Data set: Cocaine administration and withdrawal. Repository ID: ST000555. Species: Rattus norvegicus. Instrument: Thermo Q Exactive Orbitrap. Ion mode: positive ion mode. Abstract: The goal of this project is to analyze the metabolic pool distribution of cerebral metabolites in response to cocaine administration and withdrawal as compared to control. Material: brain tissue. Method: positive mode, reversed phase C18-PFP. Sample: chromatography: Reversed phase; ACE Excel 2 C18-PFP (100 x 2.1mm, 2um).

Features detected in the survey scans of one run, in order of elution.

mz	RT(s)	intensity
336.8	152	1.1e6
358.9	152	4.5e5
337.9	152	4.1e5
335.8	152	3.6e5
447.0	152	2.4e5
191.2	152	1.9e5
357.8	152	1.7e5
363.3	152	1.4e5
168.3	152	1.6e6
96.1	152	2.9e5
353.9	152	2.3e5
374.9	152	1.7e5
536.2	152	1.5e5
574.9	152	1.5e5
352.9	153	5.4e5
352.0	153	3.4e5
261.2	153	2.5e5
573.9	153	2.1e5
724.1	153	1.5e5
368.8	153	2.2e6
185.1	154	6.5e6
202.0	154	1.4e6
367.9	154	6.3e5
385.7	154	2.5e5
390.9	154	1.9e5
606.0	154	1.7e5
207.2	154	1.4e5
201.3	154	2.9e5
531.6	155	1.4e5
415.7	156	3.7e5
357.0	156	2.4e5
401.8	157	7.3e5
567.0	157	3.7e5
717.4	157	1.5e5
235.2	157	5.6e5
569.6	157	2.8e5
344.2	158	4.2e5
569.0	158	4.2e5
95.8	158	1.9e5
190.1	159	3.0e5
627.7	159	1.6e5
195.9	159	1.5e5
563.9	161	1.9e5
302.3	161	1.3e5
449.8	161	2.1e5
362.0	161	2.2e6
364.1	161	7.2e5
200.1	162	3.5e7
202.1	162	1.1e7
398.7	162	9.7e5
400.7	162	7.4e5
559.5	163	1.6e5
699.1	163	2.2e5
656.6	164	3.2e6
874.9	164	8.2e5
875.5	164	4.8e5
656.0	164	1.9e5
525.5	164	1.1e6
669.8	164	1.7e5
166.1	164	2.7e5
245.1	165	2.0e5
539.1	166	3.3e5
96.1	166	2.6e5
550.3	166	1.8e5
739.9	167	5.4e5
592.2	167	4.8e5
655.1	167	1.5e5
388.2	168	4.4e5
808.7	168	4.4e5
652.4	168	2.1e5
492.1	168	1.5e5
970.2	168	1.1e6
673.0	169	1.8e5
509.9	169	5.6e5
190.1	169	2.7e5
679.3	169	2.3e5
852.6	169	1.8e5
682.5	170	1.6e5
377.2	170	3.8e6
753.0	170	1.6e5
969.7	171	1.6e5
651.5	171	1.5e5
236.0	171	1.6e5
506.4	172	9.0e5
570.7	172	1.8e5
970.7	172	1.3e5
669.7	172	1.3e5
634.8	172	4.2e5
674.8	172	4.0e5
592.3	172	2.9e5
789.4	172	1.7e5
973.2	173	3.3e5
667.1	173	1.7e5
507.1	173	1.6e5
793.1	173	3.9e5
972.6	173	2.5e5
811.1	173	2.3e5
624.3	173	1.3e5
624.5	173	2.9e5
244.0	174	8.4e6
